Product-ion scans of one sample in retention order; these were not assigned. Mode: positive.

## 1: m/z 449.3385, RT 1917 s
m/z | 393.2173 | 163.1487 | 123.1162 | 109.1015 | 97.1003 | 121.1011 | 128.9536 | 137.1325 | 431.3826 | 255.9243 | 376.3837 | 251.0034 | 196.8555 | 254.2891 | 131.8632 | 212.8908 | 126.0379
Abund | 999 | 778 | 569 | 548 | 415 | 405 | 391 | 390 | 388 | 313 | 294 | 287 | 277 | 276 | 259 | 258 | 256

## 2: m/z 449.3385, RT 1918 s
m/z | 431.4534 | 393.3318 | 389.3363 | 376.4284 | 404.3669 | 432.4871 | 413.4321 | 433.2438 | 391.4292 | 163.1173 | 403.3271 | 392.4338 | 290.7271 | 406.3046 | 405.4942 | 141.1807 | 387.3666 | 337.3073 | 180.9082 | 408.4843 | 229.1844 | 319.3001 | 375.4167 | 421.6758 | 275.2299 | 273.1873 | 180.0107 | 390.7097
Abund | 999 | 891 | 195 | 185 | 128 | 119 | 118 | 105 | 97 | 76 | 70 | 60 | 55 | 53 | 50 | 49 | 48 | 45 | 44 | 40 | 40 | 39 | 39 | 38 | 36 | 36 | 36 | 35

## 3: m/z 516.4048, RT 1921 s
m/z | 471.4659 | 499.5150 | 404.4036 | 498.5712 | 456.3665 | 431.3055 | 508.3348 | 460.4947 | 459.5310 | 497.9514 | 287.1051 | 432.2087 | 472.3113 | 464.3590 | 306.2425 | 484.2608 | 457.4225 | 439.3725 | 435.5178 | 125.1421 | 395.2671 | 371.2720 | 481.4286 | 486.2194 | 430.3170 | 200.2097 | 245.2170 | 345.2466
Abund | 999 | 272 | 241 | 234 | 175 | 120 | 116 | 116 | 88 | 70 | 66 | 66 | 65 | 60 | 58 | 54 | 54 | 51 | 49 | 49 | 43 | 41 | 41 | 40 | 39 | 38 | 37 | 36

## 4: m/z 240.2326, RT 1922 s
m/z | 195.1288 | 194.2312 | 86.0736 | 181.1583 | 150.1945 | 206.2150 | 184.1458 | 167.2166 | 155.1251 | 169.0977 | 199.2458 | 182.0015 | 180.1890 | 141.0893 | 178.1458 | 72.0912 | 124.1362 | 168.1733 | 96.0064 | 121.0126 | 204.1391 | 154.1729 | 83.0086 | 183.1661 | 225.0730 | 213.1210 | 136.0818 | 196.2132
Abund | 999 | 731 | 682 | 409 | 407 | 360 | 316 | 304 | 298 | 283 | 253 | 226 | 197 | 171 | 159 | 140 | 126 | 118 | 115 | 109 | 105 | 94 | 91 | 84 | 82 | 79 | 75 | 66

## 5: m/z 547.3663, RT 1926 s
m/z | 529.4974 | 530.4903 | 528.5626 | 503.2941 | 262.9217 | 487.4607 | 489.5106 | 488.3854 | 491.2547 | 502.4923 | 511.3842 | 462.2382 | 484.5846 | 383.1660 | 164.9690 | 424.3383 | 237.0481 | 463.3558 | 512.4994 | 472.7706 | 333.2813 | 519.7101 | 505.2918 | 365.3967 | 327.3322 | 414.1784 | 387.2938 | 357.0314
Abund | 999 | 444 | 260 | 225 | 225 | 210 | 179 | 170 | 165 | 158 | 155 | 118 | 108 | 90 | 90 | 85 | 82 | 78 | 78 | 72 | 66 | 62 | 61 | 56 | 55 | 55 | 52 | 51

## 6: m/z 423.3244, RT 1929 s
m/z | 382.4134 | 415.0593 | 406.4368 | 377.3917 | 363.4155 | 375.4381 | 387.4101 | 378.3699 | 365.4277 | 153.0889 | 183.1462 | 391.4131 | 209.1349 | 362.7152 | 366.7124 | 379.3809 | 281.2077 | 311.2776 | 123.1332 | 177.1354 | 307.3835 | 361.4367 | 342.2903 | 273.2783 | 349.4281 | 360.2623 | 339.6940 | 140.0153
Abund | 999 | 596 | 571 | 558 | 504 | 489 | 423 | 291 | 280 | 194 | 184 | 181 | 165 | 159 | 148 | 147 | 145 | 140 | 137 | 133 | 126 | 124 | 120 | 117 | 115 | 113 | 107 | 92

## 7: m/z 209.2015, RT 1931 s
m/z | 191.1454 | 150.0279 | 125.1593 | 167.1451 | 139.1243 | 147.0417 | 118.0158 | 121.1189 | 100.1213 | 181.2203 | 193.1222 | 147.9242 | 182.1321 | 112.1049 | 153.1779 | 168.0451 | 86.1201 | 123.1017 | 177.1481 | 163.9415 | 192.0777 | 71.1002 | 137.0817 | 179.9535 | 151.1026 | 163.0207 | 173.1161
Abund | 999 | 396 | 305 | 253 | 173 | 147 | 109 | 103 | 93 | 91 | 84 | 82 | 77 | 75 | 73 | 70 | 55 | 54 | 53 | 50 | 47 | 44 | 34 | 33 | 33 | 21 | 20

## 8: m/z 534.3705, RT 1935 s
m/z | 433.2502 | 377.1877 | 489.3131 | 321.1251
Abund | 999 | 968 | 306 | 51

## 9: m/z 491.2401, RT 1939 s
m/z | 491.2398 | 224.9789 | 489.2236 | 379.1937 | 487.2086 | 378.1901 | 435.2567 | 223.9782 | 434.2525 | 207.9748 | 488.2266 | 208.9846 | 263.2386 | 379.3168 | 323.1272 | 377.1880 | 222.9773 | 473.2343 | 375.3185 | 484.5495 | 322.1241 | 466.3079 | 164.9181 | 105.8725 | 384.9713 | 475.9340 | 131.9272
Abund | 999 | 842 | 508 | 148 | 113 | 105 | 98 | 85 | 32 | 31 | 21 | 21 | 21 | 20 | 19 | 16 | 13 | 13 | 13 | 12 | 11 | 11 | 11 | 10 | 10 | 10 | 9

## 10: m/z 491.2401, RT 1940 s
m/z | 435.3153 | 434.3382 | 473.3698 | 379.3865 | 474.3695 | 489.3070 | 433.4926 | 378.2620 | 431.5129 | 207.0273 | 267.2487 | 255.2214 | 375.4375 | 445.4493 | 415.5060 | 371.2522 | 123.1070 | 487.4742 | 165.0093 | 463.6703 | 436.0945 | 392.0137 | 403.3164 | 377.4308 | 370.2123 | 369.4162 | 405.2335 | 351.2477
Abund | 999 | 345 | 239 | 182 | 150 | 111 | 82 | 70 | 51 | 46 | 32 | 24 | 22 | 22 | 21 | 19 | 17 | 16 | 16 | 15 | 15 | 15 | 14 | 13 | 12 | 11 | 11 | 11

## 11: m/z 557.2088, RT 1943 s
m/z | 540.2169 | 539.5558 | 339.9819 | 183.1196 | 538.6320 | 537.8417 | 493.5973
Abund | 999 | 226 | 151 | 146 | 85 | 19 | 15

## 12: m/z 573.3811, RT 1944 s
m/z | 555.5398 | 515.3497 | 554.6808 | 556.5158 | 435.4680 | 510.8710 | 491.5284 | 513.4191 | 528.4394 | 499.5292 | 517.4438 | 531.4928 | 285.0740 | 565.1359 | 436.5280 | 446.6822 | 497.3537 | 289.1780 | 334.8394 | 426.4999 | 509.6179 | 307.1077 | 527.4077 | 401.6979 | 391.9185 | 541.6208 | 269.2518 | 526.7026
Abund | 999 | 345 | 212 | 207 | 193 | 191 | 188 | 172 | 165 | 157 | 142 | 134 | 118 | 105 | 103 | 94 | 94 | 85 | 81 | 76 | 72 | 72 | 68 | 67 | 62 | 58 | 57 | 56

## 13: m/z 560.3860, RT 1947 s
m/z | 403.2036 | 459.2664 | 347.1408 | 515.3286 | 291.0781 | 441.2544 | 385.1933
Abund | 999 | 379 | 208 | 54 | 20 | 12 | 10

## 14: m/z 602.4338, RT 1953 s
m/z | 584.3879 | 585.4594 | 515.4702 | 555.4213 | 543.5558 | 593.6895 | 567.5771 | 521.6547 | 529.6043 | 542.6259 | 408.4514 | 539.5426 | 559.3368 | 271.2491 | 544.4649 | 402.3931 | 557.5162 | 345.3347 | 151.1594 | 556.4837 | 505.6074 | 347.2478 | 568.5850 | 540.5233 | 451.7311 | 455.5407 | 546.3904 | 526.6673
Abund | 999 | 680 | 374 | 331 | 241 | 190 | 177 | 149 | 147 | 135 | 134 | 113 | 111 | 108 | 101 | 99 | 98 | 94 | 93 | 90 | 85 | 84 | 80 | 80 | 75 | 74 | 72 | 71

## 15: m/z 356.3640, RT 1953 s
m/z | 338.3414 | 324.3265 | 90.0547 | 296.3315 | 300.3256 | 282.3165 | 121.0527 | 313.7892 | 118.1607
Abund | 999 | 794 | 593 | 348 | 172 | 141 | 139 | 120 | 112

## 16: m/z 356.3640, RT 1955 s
m/z | 338.3613 | 324.3938 | 339.3268 | 328.3701 | 90.0797 | 286.1088 | 296.3522 | 326.3611 | 325.2090 | 301.3661 | 297.3216 | 315.3296 | 311.2347 | 321.3459 | 229.1614 | 314.6894 | 112.0583 | 310.3625 | 234.1912 | 287.1773 | 281.3333 | 212.2697 | 268.9440 | 216.2001 | 154.0768 | 341.3101 | 267.2894 | 208.1427
Abund | 999 | 410 | 166 | 51 | 49 | 44 | 44 | 38 | 32 | 32 | 31 | 30 | 24 | 20 | 20 | 20 | 20 | 20 | 17 | 16 | 15 | 15 | 15 | 15 | 13 | 13 | 12 | 11

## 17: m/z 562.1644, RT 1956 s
m/z | 460.2691 | 361.2845 | 404.2070 | 516.3318 | 562.1636 | 403.2039 | 459.2691 | 362.2871 | 461.2715 | 517.3427 | 405.2103 | 543.4529 | 304.7081 | 190.2463 | 270.2435 | 379.2991 | 501.3656 | 168.0348 | 348.1469 | 233.2588 | 179.1179 | 233.9270
Abund | 999 | 975 | 657 | 395 | 344 | 267 | 209 | 207 | 169 | 96 | 75 | 60 | 58 | 58 | 51 | 49 | 49 | 48 | 46 | 42 | 40 | 39

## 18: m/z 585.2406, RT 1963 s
m/z | 567.5338 | 568.5100 | 300.9797 | 529.4988 | 527.4173 | 540.4716 | 522.7538 | 576.3528 | 555.4455 | 542.4565 | 549.7667 | 525.4573 | 522.1268 | 524.4469 | 327.2117 | 287.2557 | 347.2693 | 239.2189 | 191.0654 | 539.5697 | 351.1549 | 483.5119 | 311.3437 | 543.7670 | 375.3306 | 367.4457 | 323.2884 | 185.1224
Abund | 999 | 911 | 716 | 341 | 326 | 185 | 171 | 163 | 138 | 137 | 129 | 123 | 119 | 117 | 112 | 112 | 105 | 103 | 100 | 98 | 91 | 82 | 73 | 71 | 70 | 69 | 66 | 65

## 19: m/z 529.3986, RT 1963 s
m/z | 417.2191 | 473.2816 | 211.0521 | 361.1565 | 267.1146 | 164.9204 | 305.0937
Abund | 999 | 299 | 250 | 219 | 206 | 35 | 19

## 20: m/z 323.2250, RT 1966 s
m/z | 305.2477 | 306.2924 | 281.1706 | 137.1517 | 123.1107 | 110.9859 | 267.3181 | 95.0658 | 278.2461 | 263.2694 | 151.0999 | 165.1034 | 109.0706 | 211.2437 | 153.1971 | 235.2328 | 183.1169 | 239.2019 | 169.1364 | 81.0989 | 208.1267 | 193.1412 | 225.1381 | 181.1382 | 253.2486 | 99.1261 | 279.1720 | 209.1584
Abund | 999 | 191 | 107 | 93 | 83 | 68 | 67 | 63 | 60 | 57 | 54 | 50 | 50 | 49 | 48 | 46 | 46 | 45 | 45 | 42 | 40 | 39 | 38 | 36 | 35 | 33 | 28 | 28

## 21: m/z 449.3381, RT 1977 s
m/z | 431.4632 | 389.4572 | 391.4135 | 413.5003 | 405.2886 | 408.4552 | 404.4180 | 375.3992 | 393.4557 | 181.1316 | 376.3350 | 433.2558 | 165.0567 | 361.3119 | 207.0236 | 347.3939 | 407.3316 | 372.3698 | 163.1867 | 392.3985 | 330.3700 | 291.0707 | 337.2862 | 371.1933 | 307.3610 | 387.3982 | 169.1100 | 223.1169
Abund | 999 | 246 | 215 | 123 | 78 | 75 | 73 | 62 | 60 | 60 | 55 | 52 | 49 | 40 | 40 | 37 | 36 | 32 | 31 | 30 | 28 | 27 | 26 | 26 | 25 | 24 | 23 | 22

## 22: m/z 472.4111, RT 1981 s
m/z | 346.2346 | 345.2000 | 454.4402 | 455.3641 | 387.1515 | 417.3546 | 329.3133 | 427.3489 | 413.3855 | 414.3145 | 415.1965 | 437.4399 | 409.5033 | 412.3820 | 330.3044 | 331.2527 | 252.1713 | 388.2921 | 453.6701 | 416.4386 | 395.6561 | 426.4818 | 369.3966 | 163.0417 | 456.7878 | 399.3192 | 210.2112 | 430.4200
Abund | 999 | 391 | 234 | 215 | 123 | 100 | 94 | 83 | 57 | 52 | 51 | 49 | 48 | 46 | 39 | 37 | 37 | 36 | 32 | 32 | 31 | 28 | 27 | 25 | 22 | 22 | 22 | 21

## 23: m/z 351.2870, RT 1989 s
m/z | 333.3443 | 151.1605 | 109.0949 | 291.3367 | 155.1374 | 165.1448 | 293.3543 | 123.1440 | 235.2613 | 309.1869 | 121.0028 | 295.3699 | 141.0847 | 95.0915 | 275.2929 | 249.2920 | 224.1143 | 203.2166 | 229.2815 | 233.2624 | 199.0074 | 225.2766 | 324.3840 | 111.1307 | 306.3462 | 254.3195 | 242.9286 | 96.0640
Abund | 999 | 133 | 115 | 82 | 75 | 74 | 73 | 71 | 67 | 66 | 54 | 54 | 52 | 46 | 46 | 44 | 39 | 38 | 36 | 30 | 28 | 27 | 27 | 26 | 26 | 21 | 20 | 20

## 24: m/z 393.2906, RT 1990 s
m/z | 281.1396 | 148.9058 | 149.9301 | 280.1152 | 150.9235 | 375.3636 | 113.0176 | 279.1133 | 114.0097 | 335.3469 | 263.0850 | 376.3084 | 71.0835 | 167.1014 | 167.9641 | 262.0970 | 169.0070 | 261.1025 | 72.1003 | 351.4258 | 115.1069 | 357.4280 | 109.1164 | 123.1519 | 249.2292 | 333.2710 | 260.1651 | 337.3271
Abund | 999 | 834 | 687 | 662 | 575 | 409 | 312 | 263 | 215 | 204 | 180 | 177 | 145 | 143 | 138 | 135 | 135 | 88 | 75 | 60 | 49 | 45 | 36 | 32 | 31 | 31 | 31 | 29

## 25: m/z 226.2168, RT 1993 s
m/z | 208.1694 | 166.0545 | 100.0760 | 167.1150 | 209.1819 | 86.1184 | 141.1344 | 72.0033 | 169.2193 | 168.0614 | 155.1353 | 154.1417 | 58.0231 | 193.2003 | 105.0960 | 140.1028 | 138.0871 | 152.1116 | 123.0597 | 185.2190 | 95.0921 | 113.9178 | 113.1019 | 97.9781 | 128.9231 | 210.0895 | 186.0609 | 145.0137
Abund | 999 | 514 | 370 | 313 | 285 | 216 | 170 | 150 | 85 | 84 | 83 | 74 | 65 | 59 | 55 | 53 | 53 | 52 | 52 | 42 | 41 | 34 | 32 | 23 | 20 | 18 | 15 | 13

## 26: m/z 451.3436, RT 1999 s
m/z | 433.4585 | 434.5003 | 392.2878 | 391.4329 | 393.2781 | 195.0497 | 283.2040 | 349.0254 | 202.9970 | 267.0271 | 375.4524 | 378.7238 | 381.3347 | 406.3283 | 382.9887 | 169.1171 | 273.2676 | 419.2915 | 428.8571 | 109.1091 | 223.2456 | 278.1665 | 177.0721 | 333.3441 | 237.1609 | 263.2064 | 369.4502 | 181.0503
Abund | 999 | 130 | 102 | 98 | 78 | 67 | 55 | 55 | 48 | 46 | 45 | 45 | 44 | 43 | 41 | 39 | 37 | 36 | 33 | 33 | 32 | 27 | 27 | 27 | 26 | 26 | 26 | 25

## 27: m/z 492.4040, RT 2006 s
m/z | 474.5425 | 264.3214 | 475.4576 | 407.1690 | 393.4244 | 429.4534 | 446.7470 | 450.4788 | 263.2246 | 464.5527 | 434.8514 | 457.5409 | 331.1840 | 228.1026 | 380.0575 | 460.4712 | 373.2906 | 364.3842 | 179.0396 | 209.2004 | 462.6557 | 484.0050 | 184.1184 | 436.4601 | 405.2330 | 389.8609 | 307.8984 | 229.2322
Abund | 999 | 460 | 319 | 158 | 107 | 93 | 86 | 75 | 70 | 62 | 60 | 59 | 58 | 55 | 53 | 51 | 51 | 50 | 48 | 48 | 48 | 45 | 43 | 42 | 38 | 34 | 34 | 31

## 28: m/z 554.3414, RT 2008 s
m/z | 207.0130 | 519.2913 | 221.1112 | 536.4309 | 537.4029 | 441.2619 | 325.2488 | 469.1854 | 129.0842 | 311.2399 | 116.9930 | 509.6013 | 235.1631 | 415.3208 | 494.4908 | 131.1041 | 503.3687 | 491.5850 | 481.4056 | 207.8281 | 285.1381 | 323.2985 | 527.9758 | 496.4125 | 369.3234 | 440.4381 | 402.3951 | 270.2659
Abund | 999 | 356 | 201 | 159 | 150 | 124 | 112 | 83 | 77 | 77 | 51 | 47 | 44 | 38 | 34 | 28 | 27 | 26 | 23 | 21 | 21 | 19 | 19 | 18 | 17 | 16 | 16 | 15

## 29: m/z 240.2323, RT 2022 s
m/z | 181.1660 | 194.1166 | 86.1084 | 198.0255 | 205.1729 | 151.1068 | 167.1784 | 195.1214 | 169.1949 | 116.0853 | 164.0741 | 152.1357 | 140.1597 | 168.1992 | 182.0992 | 223.2791 | 83.0918 | 197.1069 | 134.0634 | 71.9592 | 85.1094 | 224.1841 | 226.1043 | 138.1385 | 184.1731 | 139.0420 | 102.0085 | 211.7979
Abund | 999 | 519 | 412 | 346 | 255 | 231 | 224 | 213 | 209 | 199 | 198 | 169 | 169 | 163 | 163 | 152 | 142 | 129 | 108 | 106 | 99 | 95 | 95 | 93 | 75 | 71 | 63 | 60

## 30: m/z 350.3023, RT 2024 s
m/z | 320.2927 | 350.3073 | 128.9534 | 139.9361 | 114.0569
Abund | 999 | 894 | 91 | 38 | 36

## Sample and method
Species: Homo sapiens
MS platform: LTQ Orbitrap Velos
Preparation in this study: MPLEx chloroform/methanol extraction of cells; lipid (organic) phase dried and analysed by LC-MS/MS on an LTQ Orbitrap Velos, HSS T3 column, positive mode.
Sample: material: primary lung fibroblasts; method: lipidomics LC-MS/MS, positive mode, HSS T3, LTQ Orbitrap Velos; time: 48 h; treatment: mock infection (no virus)
Project: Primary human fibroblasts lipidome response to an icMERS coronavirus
